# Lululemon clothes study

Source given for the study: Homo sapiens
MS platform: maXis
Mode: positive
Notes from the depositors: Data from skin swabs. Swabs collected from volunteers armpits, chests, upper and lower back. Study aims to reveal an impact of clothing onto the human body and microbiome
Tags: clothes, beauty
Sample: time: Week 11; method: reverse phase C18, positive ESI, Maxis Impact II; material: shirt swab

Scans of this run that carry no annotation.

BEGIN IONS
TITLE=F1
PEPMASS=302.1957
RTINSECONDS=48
102.0912 24
103.0926 5
123.1173 15
141.0602 6
183.1013 5
202.1140 5
251.0732 8
275.0763 5
284.1437 7
302.1963 100
END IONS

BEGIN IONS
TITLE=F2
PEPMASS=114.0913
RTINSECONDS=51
113.0589 17
114.0712 13
114.0930 100
END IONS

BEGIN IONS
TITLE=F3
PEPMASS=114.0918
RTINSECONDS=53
76.0241 15
114.0914 100
END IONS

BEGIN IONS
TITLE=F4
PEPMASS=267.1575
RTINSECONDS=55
185.1001 21
202.9997 32
205.1323 22
216.8946 22
231.1617 22
241.1470 32
249.1352 21
249.2106 28
251.1756 21
267.1566 100
END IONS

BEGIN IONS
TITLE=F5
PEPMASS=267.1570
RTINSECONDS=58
91.0565 14
153.1707 26
159.1129 13
209.0280 13
209.1173 15
247.2029 15
249.0694 15
251.1701 17
251.1985 15
267.1560 100
END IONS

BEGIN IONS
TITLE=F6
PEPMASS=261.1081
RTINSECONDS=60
99.0484 70
113.0435 100
129.0898 46
131.0818 68
141.0954 87
143.1037 65
207.1324 62
228.1714 30
245.0724 51
259.1774 62
END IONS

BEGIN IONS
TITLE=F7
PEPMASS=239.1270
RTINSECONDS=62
105.0336 45
163.0733 100
164.0783 32
177.0930 38
183.0791 36
187.1243 34
198.0956 44
222.0786 31
223.1482 29
232.9852 28
END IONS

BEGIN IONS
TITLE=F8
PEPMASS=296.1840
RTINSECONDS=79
101.0667 19
114.0818 21
137.1335 16
140.1136 14
173.0964 18
181.0862 15
183.0586 15
183.0974 100
184.1028 16
245.0391 16
END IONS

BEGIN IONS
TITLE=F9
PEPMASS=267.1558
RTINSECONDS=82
95.0622 29
139.0734 30
202.0683 22
206.0167 21
209.1067 26
249.1427 22
249.1993 21
251.0891 24
251.2469 29
267.1587 100
END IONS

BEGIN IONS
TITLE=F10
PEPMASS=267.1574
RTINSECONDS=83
121.0640 35
136.0751 29
141.0931 25
173.0879 25
183.1010 29
231.1375 29
247.2127 22
248.8970 25
251.1643 25
267.1576 100
END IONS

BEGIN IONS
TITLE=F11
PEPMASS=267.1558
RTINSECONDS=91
121.1035 18
136.0717 14
153.1268 18
165.0919 12
175.0745 16
207.1355 14
226.0947 12
249.1459 15
251.1425 14
267.1581 100
END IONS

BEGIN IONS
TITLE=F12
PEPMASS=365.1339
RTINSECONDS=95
181.0882 25
195.0720 21
195.0970 20
251.1264 22
253.0710 23
282.9962 26
289.1534 31
319.1201 22
363.2234 19
365.1385 100
END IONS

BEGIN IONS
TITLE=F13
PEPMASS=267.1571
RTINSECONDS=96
152.0662 15
163.1119 12
167.0677 21
187.0236 14
207.1752 20
223.1900 12
249.0601 20
251.0788 21
267.1561 100
END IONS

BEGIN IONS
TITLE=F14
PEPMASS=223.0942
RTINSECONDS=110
159.9838 31
161.1193 16
165.1252 30
179.1080 32
200.9711 31
205.0770 29
205.1199 20
207.0152 23
207.0696 25
223.0929 100
END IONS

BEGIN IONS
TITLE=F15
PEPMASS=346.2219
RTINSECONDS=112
101.0243 5
102.0919 15
103.0933 3
123.1162 6
128.0932 2
128.1076 4
163.1147 3
164.0857 3
204.0288 2
346.2235 100
END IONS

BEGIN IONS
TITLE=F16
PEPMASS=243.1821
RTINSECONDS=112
95.0834 20
102.0896 82
123.1159 44
152.1426 22
183.1035 19
187.1710 23
193.1399 26
202.1051 77
203.1110 19
243.1849 100
END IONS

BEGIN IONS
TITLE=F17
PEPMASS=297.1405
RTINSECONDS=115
123.0533 16
124.0427 15
167.0997 14
169.0539 26
170.0625 15
175.1170 15
178.0916 18
183.1042 35
203.0377 15
297.1448 100
END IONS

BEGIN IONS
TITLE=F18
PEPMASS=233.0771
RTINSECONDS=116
141.0910 19
185.0251 4
207.0613 8
214.1388 12
225.0691 20
233.0776 100
END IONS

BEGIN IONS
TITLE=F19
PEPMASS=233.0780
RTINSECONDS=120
101.0585 8
135.0818 13
161.0740 13
167.0709 10
187.0270 8
197.1178 12
197.1501 12
198.1020 9
215.0898 17
233.0797 100
END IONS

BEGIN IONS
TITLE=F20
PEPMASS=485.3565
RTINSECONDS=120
241.1389 13
267.1250 14
283.1539 23
284.1404 13
302.0999 15
302.1866 14
303.2035 15
313.1651 17
330.1252 14
485.3589 100
END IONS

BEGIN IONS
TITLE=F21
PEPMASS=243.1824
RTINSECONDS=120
102.0919 45
103.0950 3
123.1167 10
124.1226 2
128.1065 3
243.1824 100
END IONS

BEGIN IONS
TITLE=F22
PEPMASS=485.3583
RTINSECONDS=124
139.0283 13
184.1690 19
185.0651 13
213.0117 14
251.1388 13
277.0972 10
283.0194 10
284.1227 10
320.1024 16
485.3589 100
END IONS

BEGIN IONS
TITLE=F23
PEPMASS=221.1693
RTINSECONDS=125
95.0812 23
102.0916 88
103.0980 28
123.1161 100
124.1170 25
140.1483 31
167.1115 22
192.0379 22
202.0619 28
221.1688 85
END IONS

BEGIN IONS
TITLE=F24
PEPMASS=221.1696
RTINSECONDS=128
105.0324 73
123.1136 60
126.0666 67
163.1145 100
182.9903 52
184.1722 35
187.1244 73
191.0320 35
203.1050 73
END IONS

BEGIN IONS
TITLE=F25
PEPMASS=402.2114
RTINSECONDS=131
115.0386 10
123.1187 17
128.1010 9
162.0764 11
184.0539 9
197.1250 9
202.1070 73
228.1324 13
284.2076 9
402.2127 100
END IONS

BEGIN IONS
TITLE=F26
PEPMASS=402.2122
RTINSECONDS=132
163.0783 18
202.1080 50
203.1103 26
217.0834 13
228.1213 20
231.0991 13
243.1004 13
251.0985 17
259.0594 16
402.2132 100
END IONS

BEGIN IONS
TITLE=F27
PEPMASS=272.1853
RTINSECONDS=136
123.1153 10
139.0502 25
223.1168 13
227.1357 17
235.1315 25
236.1525 22
237.1145 19
252.1352 12
255.1006 26
272.1859 100
END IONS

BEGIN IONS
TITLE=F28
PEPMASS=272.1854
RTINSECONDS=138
115.0414 12
123.1154 29
140.1455 14
163.1434 13
167.1048 12
202.1055 9
233.0175 11
241.1086 10
253.1673 9
272.1855 100
END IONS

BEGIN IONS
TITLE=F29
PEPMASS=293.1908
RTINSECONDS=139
102.0920 39
123.1164 31
145.0485 12
173.1249 13
193.1384 33
202.1075 65
203.1111 18
228.1265 8
274.0785 11
293.1918 100
END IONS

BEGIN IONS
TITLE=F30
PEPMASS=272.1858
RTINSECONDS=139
109.0690 9
140.1534 9
153.0259 10
183.0663 11
202.1065 13
235.1339 15
253.1428 9
255.1508 10
258.1608 7
272.1851 100
END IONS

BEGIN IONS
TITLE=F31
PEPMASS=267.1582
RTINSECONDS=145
95.0468 18
127.0732 23
167.1046 21
183.1044 18
187.0735 18
207.1017 25
213.0679 19
231.1358 18
249.1144 20
267.1557 100
END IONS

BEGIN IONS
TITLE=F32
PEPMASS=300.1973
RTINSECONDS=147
85.0642 31
99.0443 25
102.0906 78
123.1156 38
159.0629 29
202.1075 39
216.1183 100
245.1489 49
255.0866 27
300.1956 60
END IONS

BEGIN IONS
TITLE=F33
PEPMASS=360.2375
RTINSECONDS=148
102.0896 33
159.0648 27
163.0747 38
165.0840 16
181.0467 26
334.0909 17
342.0714 23
342.1949 26
343.1497 18
360.2357 100
END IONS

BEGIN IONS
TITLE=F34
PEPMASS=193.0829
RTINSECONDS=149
175.1483 15
193.0836 100
END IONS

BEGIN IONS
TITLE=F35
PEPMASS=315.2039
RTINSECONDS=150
102.0912 50
108.0917 22
109.0587 22
123.1096 23
137.0633 25
149.0612 100
214.1416 24
246.1337 37
298.1908 24
315.2043 26
END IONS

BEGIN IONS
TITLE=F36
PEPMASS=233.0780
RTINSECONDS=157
143.0580 13
163.0862 15
174.0660 15
178.1039 14
207.0487 13
215.1266 17
217.1439 14
218.0310 12
223.1330 14
233.0768 100
END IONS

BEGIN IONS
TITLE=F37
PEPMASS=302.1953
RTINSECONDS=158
86.0568 6
102.0997 6
112.1240 8
114.0937 7
123.1167 33
185.0783 7
193.0462 6
205.0334 7
217.1263 7
302.1952 100
END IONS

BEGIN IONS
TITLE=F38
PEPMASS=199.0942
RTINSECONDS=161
123.0420 9
125.0983 9
139.1108 10
147.0810 12
168.1122 8
179.0947 10
180.1382 8
183.1039 12
193.0913 7
199.0949 100
END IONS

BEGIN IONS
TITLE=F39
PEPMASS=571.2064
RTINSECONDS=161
167.0665 12
181.0499 100
199.0591 14
257.1275 9
283.0903 9
325.0958 13
325.1597 9
337.1019 11
343.1030 32
571.2007 9
END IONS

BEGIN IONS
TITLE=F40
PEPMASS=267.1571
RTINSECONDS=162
159.0844 8
187.0754 7
199.0708 7
204.0780 9
207.1012 6
216.0720 8
249.1122 94
249.1461 9
250.1186 20
267.1556 100
END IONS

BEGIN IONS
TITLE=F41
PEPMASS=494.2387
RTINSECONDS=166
151.0400 65
225.0882 59
259.1147 41
267.1572 56
268.1598 69
279.1365 100
280.1484 44
295.1311 77
297.1466 82
313.1441 61
END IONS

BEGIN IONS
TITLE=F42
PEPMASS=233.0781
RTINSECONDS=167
95.0949 14
141.0882 15
155.0696 14
175.0715 14
177.0401 14
192.1125 17
197.0992 16
215.1301 13
216.0541 14
233.0781 100
END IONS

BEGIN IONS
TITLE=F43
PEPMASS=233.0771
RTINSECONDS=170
127.1136 12
173.0807 13
183.0801 17
198.1219 12
199.1385 13
215.0667 14
216.9869 13
217.1118 18
228.9701 14
233.0783 100
END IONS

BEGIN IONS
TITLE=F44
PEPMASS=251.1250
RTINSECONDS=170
123.0489 18
157.1005 18
179.0338 18
183.0801 19
198.0938 25
205.0120 18
217.1277 27
219.0099 18
232.0996 25
251.1271 100
END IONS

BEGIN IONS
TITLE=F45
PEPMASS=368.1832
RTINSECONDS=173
133.1031 14
163.9859 13
167.1094 16
209.1411 14
218.0350 13
218.1288 73
225.0988 15
236.1383 100
238.1422 14
366.1485 15
END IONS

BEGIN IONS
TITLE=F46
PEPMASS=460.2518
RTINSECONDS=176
79.1110 5
99.0424 5
102.0916 40
123.1140 13
175.1297 6
211.1037 5
233.0711 6
249.1139 9
267.1579 9
460.2529 100
END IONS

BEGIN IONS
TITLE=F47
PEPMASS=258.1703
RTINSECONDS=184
99.0778 75
113.9662 75
129.0917 100
147.1119 69
149.0992 72
154.0937 92
181.1225 100
223.1037 67
225.1577 72
239.1194 69
END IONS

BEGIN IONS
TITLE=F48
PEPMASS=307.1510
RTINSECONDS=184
143.0914 8
165.0862 10
167.1086 8
179.0673 9
180.0680 10
209.1500 10
221.9566 9
256.1494 9
276.1792 10
307.1496 100
END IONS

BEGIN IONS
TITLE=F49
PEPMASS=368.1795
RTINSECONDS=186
135.0792 20
153.0923 26
182.0570 20
191.1399 21
203.1025 18
236.1088 27
236.1398 100
273.1142 17
337.1243 20
347.0754 18
END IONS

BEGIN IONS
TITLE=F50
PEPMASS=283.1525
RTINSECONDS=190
125.0576 25
134.0651 21
165.0936 18
167.1068 30
180.1410 20
183.1017 32
191.0682 21
236.0998 23
255.0648 20
283.1502 100
END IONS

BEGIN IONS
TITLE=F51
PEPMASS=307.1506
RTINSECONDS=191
111.0810 15
115.1069 18
117.0465 14
133.0984 15
184.0726 15
206.0764 16
209.1554 20
245.1445 15
255.1507 15
307.1515 100
END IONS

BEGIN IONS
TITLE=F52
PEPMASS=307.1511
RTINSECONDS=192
109.0636 19
113.0613 56
125.0846 25
165.0916 18
203.1192 19
249.0978 18
271.0737 16
273.1960 18
291.0935 22
307.1497 100
END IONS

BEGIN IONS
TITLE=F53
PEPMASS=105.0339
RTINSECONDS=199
104.9079 14
105.0333 100
105.0915 10
105.2917 15
END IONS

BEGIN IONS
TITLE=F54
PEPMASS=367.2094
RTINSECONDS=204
247.1256 12
251.1262 39
296.1482 10
323.2466 13
335.0353 10
349.1936 12
350.1883 11
365.1440 34
365.1926 24
367.2101 100
END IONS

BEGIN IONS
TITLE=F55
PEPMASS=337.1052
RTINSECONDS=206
173.0997 11
193.0496 10
203.1450 13
221.0681 10
223.1010 12
278.1892 11
282.1593 12
335.0237 15
335.1777 34
337.1054 100
END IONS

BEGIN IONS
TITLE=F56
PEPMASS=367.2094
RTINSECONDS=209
101.0584 24
155.1170 28
167.1067 36
211.1599 25
251.1221 30
347.1806 26
349.2493 25
365.1412 32
365.1944 26
367.2118 100
END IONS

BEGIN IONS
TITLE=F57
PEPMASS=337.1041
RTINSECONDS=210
123.0817 15
151.1200 18
169.0689 16
171.0869 18
202.1047 15
209.1524 17
250.1019 14
251.0950 23
335.1898 36
337.1056 100
END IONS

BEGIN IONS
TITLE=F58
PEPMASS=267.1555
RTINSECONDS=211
97.0625 20
122.1047 26
157.1247 19
159.1155 20
166.1090 19
173.1270 20
186.0688 22
205.1136 24
248.0585 21
267.1534 100
END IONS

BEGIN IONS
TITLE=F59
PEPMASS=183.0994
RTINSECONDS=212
97.0625 19
109.1040 14
113.0582 18
121.0616 15
137.1338 24
148.1187 20
156.1383 46
165.0917 28
166.0919 17
183.0993 100
END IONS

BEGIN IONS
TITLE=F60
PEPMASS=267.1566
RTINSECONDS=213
108.0936 20
163.1098 16
187.1030 20
187.1302 22
230.0798 20
249.1570 19
251.1677 22
254.0988 20
265.1429 20
267.1552 100
END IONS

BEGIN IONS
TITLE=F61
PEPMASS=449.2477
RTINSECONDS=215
151.1150 59
181.0497 73
197.1021 61
247.0799 89
265.1750 79
282.1258 62
287.1319 84
293.1324 62
335.1475 100
335.2496 68
END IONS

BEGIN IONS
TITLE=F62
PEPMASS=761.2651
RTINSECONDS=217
167.0700 15
181.0494 100
182.0533 14
217.0858 17
235.0882 13
283.1693 25
319.0908 13
325.0866 12
343.1038 27
401.1531 34
END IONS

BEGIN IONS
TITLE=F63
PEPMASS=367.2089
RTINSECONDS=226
85.0754 34
99.0506 35
212.1094 42
283.1443 34
291.1589 35
352.2148 34
365.1342 44
365.1929 100
365.2324 52
367.2079 93
END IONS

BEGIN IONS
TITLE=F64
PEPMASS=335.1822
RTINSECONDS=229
124.0825 21
131.0774 25
161.0915 19
233.0831 20
293.1635 21
297.1632 20
299.1852 20
305.1497 25
333.1603 20
335.1817 100
END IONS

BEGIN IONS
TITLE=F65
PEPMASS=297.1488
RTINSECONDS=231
129.0691 44
199.0737 49
209.1139 59
211.0870 45
219.0782 63
233.0943 47
237.0864 79
261.1207 49
279.1322 100
295.1949 59
END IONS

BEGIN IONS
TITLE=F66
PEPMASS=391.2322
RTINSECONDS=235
171.1053 63
213.1141 53
217.1428 71
218.1439 64
231.1269 64
245.1380 62
262.1184 57
355.2103 64
373.2210 100
389.2216 96
END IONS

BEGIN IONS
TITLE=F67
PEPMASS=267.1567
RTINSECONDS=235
99.0466 23
127.0797 24
139.0992 21
163.1201 25
167.0631 24
187.1554 21
189.0960 19
209.0836 21
263.0622 20
267.1544 100
END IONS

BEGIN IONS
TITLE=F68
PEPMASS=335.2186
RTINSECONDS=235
146.1167 42
150.0693 34
151.0957 35
167.0914 37
277.3069 38
278.1852 39
331.9186 38
333.1725 41
333.1981 36
335.2183 100
END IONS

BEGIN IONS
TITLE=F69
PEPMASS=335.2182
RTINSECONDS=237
135.1021 39
151.0071 39
167.0780 49
209.1549 40
219.1237 41
235.0752 39
235.0966 41
303.1208 46
333.1740 53
335.2189 100
END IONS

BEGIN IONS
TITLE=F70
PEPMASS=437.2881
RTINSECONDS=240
115.0747 15
131.0819 15
195.1027 15
227.1288 19
272.0751 16
322.1728 15
380.2202 27
435.2349 32
435.2669 59
437.2848 100
END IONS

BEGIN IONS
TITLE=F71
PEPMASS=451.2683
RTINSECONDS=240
178.0727 18
225.1236 16
247.1283 18
335.1904 36
337.1085 26
363.1667 16
363.2084 17
449.2495 43
449.2961 33
451.2641 100
END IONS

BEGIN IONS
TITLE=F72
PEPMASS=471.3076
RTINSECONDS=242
85.0644 31
221.1101 37
261.1098 100
262.1114 50
295.2031 49
324.2169 36
331.1924 32
371.2134 76
453.2534 32
471.3094 72
END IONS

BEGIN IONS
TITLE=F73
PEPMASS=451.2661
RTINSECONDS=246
124.0866 20
184.0829 15
189.0881 15
203.1078 15
235.0935 21
267.1240 20
307.2014 16
309.1700 18
449.2487 54
451.2652 100
END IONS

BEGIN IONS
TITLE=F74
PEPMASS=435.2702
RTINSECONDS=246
153.0919 11
179.0676 11
213.1094 19
227.1320 21
253.1360 11
382.6932 15
401.2150 28
402.2160 11
433.2536 26
435.2715 100
END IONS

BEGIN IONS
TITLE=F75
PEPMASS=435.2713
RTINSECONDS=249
147.1220 16
148.0462 20
229.0839 17
233.0799 28
278.0963 17
333.2073 19
357.1235 16
400.1590 17
433.2350 33
435.2708 100
END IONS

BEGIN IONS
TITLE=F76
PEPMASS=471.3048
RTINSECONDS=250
83.0467 28
102.0940 31
123.1182 30
170.1165 35
213.1166 30
243.1379 29
295.2285 29
315.1516 30
455.1811 34
471.3046 100
END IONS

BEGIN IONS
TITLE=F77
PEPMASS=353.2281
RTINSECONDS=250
99.0464 10
149.0924 10
169.0843 13
191.1120 10
249.1484 10
271.2609 10
303.1870 10
305.1355 11
351.2043 17
353.2300 100
END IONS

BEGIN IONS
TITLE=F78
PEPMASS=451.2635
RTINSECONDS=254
137.0998 19
180.0653 14
181.0876 15
189.0905 16
233.0851 16
289.1694 15
293.1758 16
422.2369 14
449.2461 38
451.2668 100
END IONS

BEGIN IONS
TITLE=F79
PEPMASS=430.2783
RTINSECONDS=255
149.0578 39
159.0574 22
168.1089 27
175.1080 24
193.0434 24
258.1683 64
298.2957 23
355.1903 22
394.2952 22
430.2814 100
END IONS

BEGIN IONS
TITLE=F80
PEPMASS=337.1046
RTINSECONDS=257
95.0718 28
97.0627 22
163.0436 24
197.0101 20
266.1491 26
299.2162 22
301.1346 23
301.1657 25
335.2193 88
337.1093 100
END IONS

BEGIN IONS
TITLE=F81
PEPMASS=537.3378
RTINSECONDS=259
223.0714 22
237.1197 22
245.1038 23
247.0124 25
251.1581 23
338.2333 64
519.3047 31
535.2618 39
535.3170 44
537.3445 100
END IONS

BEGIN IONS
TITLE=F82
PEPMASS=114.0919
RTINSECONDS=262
113.9135 6
114.0905 100
END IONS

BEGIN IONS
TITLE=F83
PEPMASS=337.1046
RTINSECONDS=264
171.0993 16
179.1053 24
180.0787 18
229.1432 16
231.1222 22
297.1516 17
299.1736 25
308.1616 25
335.2194 20
337.0998 100
END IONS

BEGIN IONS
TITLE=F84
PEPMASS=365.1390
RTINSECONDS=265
121.0636 21
186.1283 21
216.1180 25
228.1075 28
263.1254 32
292.2083 31
313.2127 21
363.1713 25
363.2154 44
365.1399 100
END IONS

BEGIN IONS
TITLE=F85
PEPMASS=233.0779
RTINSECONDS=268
79.0453 12
97.0624 14
164.0491 17
164.0670 20
199.1312 15
209.0943 14
215.0831 12
233.0783 100
END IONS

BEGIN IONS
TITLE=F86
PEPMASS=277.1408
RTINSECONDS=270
95.0854 16
127.0796 16
197.0101 16
201.0484 28
203.1452 11
219.1714 12
243.1530 13
261.2176 14
270.0883 13
277.1411 100
END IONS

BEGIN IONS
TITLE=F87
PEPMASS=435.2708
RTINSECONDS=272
97.0648 10
119.0546 10
191.1098 11
225.1151 9
240.1196 14
245.1421 10
291.1183 9
352.6935 14
433.2554 35
435.2737 100
END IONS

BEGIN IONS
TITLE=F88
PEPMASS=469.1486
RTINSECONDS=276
133.0481 16
177.1309 16
201.0901 15
233.0761 15
277.0719 16
287.0501 15
415.2467 16
467.2556 22
467.2884 17
469.1486 100
END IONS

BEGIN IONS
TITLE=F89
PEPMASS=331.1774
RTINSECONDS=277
93.0785 31
113.0627 24
123.0797 25
123.1150 26
125.0249 35
136.1183 24
149.0626 100
247.1380 30
263.1009 26
275.1555 27
END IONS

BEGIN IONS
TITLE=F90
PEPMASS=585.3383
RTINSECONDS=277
183.1337 15
216.1254 65
218.1321 16
225.1556 15
242.0768 15
295.1551 17
567.2719 17
567.3430 16
583.3022 18
585.3362 100
END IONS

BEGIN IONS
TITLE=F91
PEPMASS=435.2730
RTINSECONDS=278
113.0592 39
155.1044 11
185.1275 11
189.1129 13
227.1276 27
233.1070 10
245.1359 18
433.2133 23
433.2523 19
435.2691 100
END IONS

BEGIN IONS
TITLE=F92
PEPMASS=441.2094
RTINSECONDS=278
95.0852 8
114.0642 8
141.0528 8
153.0896 20
161.1039 9
165.1275 9
227.1226 8
307.1423 9
439.2303 37
441.2092 100
END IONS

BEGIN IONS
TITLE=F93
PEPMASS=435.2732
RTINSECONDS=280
113.0603 21
155.0619 16
209.1114 14
245.1385 28
283.0994 15
399.2391 33
417.2655 22
433.1802 14
433.2535 21
435.2704 100
END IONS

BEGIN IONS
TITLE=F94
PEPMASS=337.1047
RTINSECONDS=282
107.0811 11
133.1646 13
209.0482 14
227.1223 17
271.0669 13
277.1400 11
335.1323 14
335.1776 25
335.2177 61
337.1054 100
END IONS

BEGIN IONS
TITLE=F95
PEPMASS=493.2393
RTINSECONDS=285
83.0501 14
125.0881 12
139.1196 11
171.1201 13
193.1209 13
291.1539 12
334.6618 12
384.6820 13
491.2585 14
493.2382 100
END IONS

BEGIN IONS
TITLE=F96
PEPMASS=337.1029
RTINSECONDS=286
99.0422 18
171.0995 16
215.0977 15
235.1025 17
243.1553 16
285.1001 14
294.1660 14
321.3111 16
335.2170 26
337.1039 100
END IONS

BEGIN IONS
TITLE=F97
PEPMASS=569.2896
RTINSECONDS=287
107.0894 22
176.1560 23
177.0479 18
183.0979 28
209.1490 18
489.2720 18
566.3708 32
567.3157 25
567.3346 18
569.2894 100
END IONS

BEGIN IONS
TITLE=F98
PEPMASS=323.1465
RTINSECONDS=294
107.0852 16
139.0797 16
163.1193 19
173.1005 21
209.0480 22
277.1399 15
280.2250 19
307.1871 18
315.1614 15
323.1444 100
END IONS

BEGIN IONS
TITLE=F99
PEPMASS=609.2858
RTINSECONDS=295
201.1483 14
209.1201 17
211.1408 15
225.1098 15
239.0549 15
333.1227 14
513.6685 14
606.3647 16
607.3004 19
609.2892 100
END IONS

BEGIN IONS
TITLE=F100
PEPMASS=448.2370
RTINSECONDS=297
133.0635 54
161.0837 14
204.0842 19
227.1257 15
297.1353 100
298.1356 30
315.2010 19
425.1857 15
428.2752 15
431.2036 15
END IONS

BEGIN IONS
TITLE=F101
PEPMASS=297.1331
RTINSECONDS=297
109.1000 12
111.0389 13
125.0959 14
127.1131 12
133.0453 27
133.0639 100
174.1375 15
193.1381 15
195.1109 15
297.1322 37
END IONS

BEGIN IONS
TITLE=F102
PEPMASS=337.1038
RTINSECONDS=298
127.1109 25
167.1015 22
185.0085 23
189.1132 17
223.0904 25
239.0371 19
249.1926 21
251.1581 29
335.2136 35
337.1058 100
END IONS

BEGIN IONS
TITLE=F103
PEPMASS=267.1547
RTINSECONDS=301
83.0868 19
95.0854 25
181.1501 21
185.0981 22
204.1484 24
209.1266 25
224.2331 21
249.1494 30
265.2208 28
267.1582 100
END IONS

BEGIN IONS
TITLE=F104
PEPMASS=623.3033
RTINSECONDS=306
189.1135 7
209.0807 9
285.1106 7
295.1920 6
435.2024 6
436.2024 6
437.2118 9
621.3327 7
621.3984 11
623.3023 100
END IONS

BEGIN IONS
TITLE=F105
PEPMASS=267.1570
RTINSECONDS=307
123.0772 23
149.1312 23
150.1446 21
184.1209 20
218.1581 23
230.1308 27
249.1451 27
251.2031 36
255.1280 20
267.1541 100
END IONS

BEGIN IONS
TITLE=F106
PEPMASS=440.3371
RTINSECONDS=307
149.0974 14
167.1468 12
174.1350 11
181.1697 12
189.1086 10
244.2058 11
334.1679 11
423.2461 11
438.3199 10
440.3383 100
END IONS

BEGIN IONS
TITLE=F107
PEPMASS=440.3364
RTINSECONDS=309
97.1038 20
148.1237 20
153.1094 18
161.0964 18
211.1385 20
279.2308 19
315.2012 23
407.7116 20
424.2502 21
440.3353 100
END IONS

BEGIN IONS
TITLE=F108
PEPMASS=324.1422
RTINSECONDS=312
123.1140 32
133.0499 17
143.1060 20
155.0275 29
174.0769 18
264.0572 21
277.1410 51
283.0917 25
305.2152 17
324.1421 100
END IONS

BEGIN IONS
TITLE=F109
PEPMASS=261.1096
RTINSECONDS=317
124.0402 23
243.1807 8
261.1108 100
END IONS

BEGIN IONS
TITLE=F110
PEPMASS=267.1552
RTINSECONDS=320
123.1151 29
178.1288 26
182.1218 24
198.1300 25
209.1182 25
209.1585 17
234.9997 17
249.1521 17
249.1836 24
267.1579 100
END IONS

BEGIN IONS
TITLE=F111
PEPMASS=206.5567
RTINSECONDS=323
105.0340 100
106.0370 22
106.0534 22
160.9906 45
161.0559 27
178.1257 31
179.0022 17
180.0017 35
195.0414 32
197.0153 38
END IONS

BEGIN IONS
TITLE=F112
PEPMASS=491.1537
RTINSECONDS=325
105.0340 14
149.0600 22
160.9911 6
267.0540 6
285.0664 6
334.0970 100
335.0981 11
389.0881 6
475.1052 13
476.1135 5
END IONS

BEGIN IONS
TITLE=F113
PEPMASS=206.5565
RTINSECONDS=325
105.0340 100
105.0558 34
106.0384 27
149.0875 16
160.9911 16
179.0020 51
191.1038 19
194.9747 22
195.0518 19
204.0510 46
END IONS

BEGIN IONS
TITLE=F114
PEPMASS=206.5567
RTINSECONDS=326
81.0283 16
105.0333 100
106.0381 17
125.0959 22
161.0710 17
178.9979 15
195.0487 23
196.2056 17
197.0079 19
204.0599 17
END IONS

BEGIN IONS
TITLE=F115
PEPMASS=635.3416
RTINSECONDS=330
261.1538 15
279.2375 16
316.9902 21
337.1032 40
338.1104 35
365.1248 17
417.2377 17
447.2272 18
633.3482 40
635.3429 100
END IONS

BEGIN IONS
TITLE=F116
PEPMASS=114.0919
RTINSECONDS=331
113.0460 12
114.0912 100
114.1157 11
END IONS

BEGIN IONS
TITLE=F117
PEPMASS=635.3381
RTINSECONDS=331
91.0949 18
302.1797 17
308.1705 18
367.2741 18
401.2144 17
475.2210 21
500.2689 17
509.2801 18
619.3829 16
635.3334 100
END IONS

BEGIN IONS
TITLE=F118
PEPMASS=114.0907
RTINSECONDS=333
113.6456 10
114.0911 100
114.1152 22
END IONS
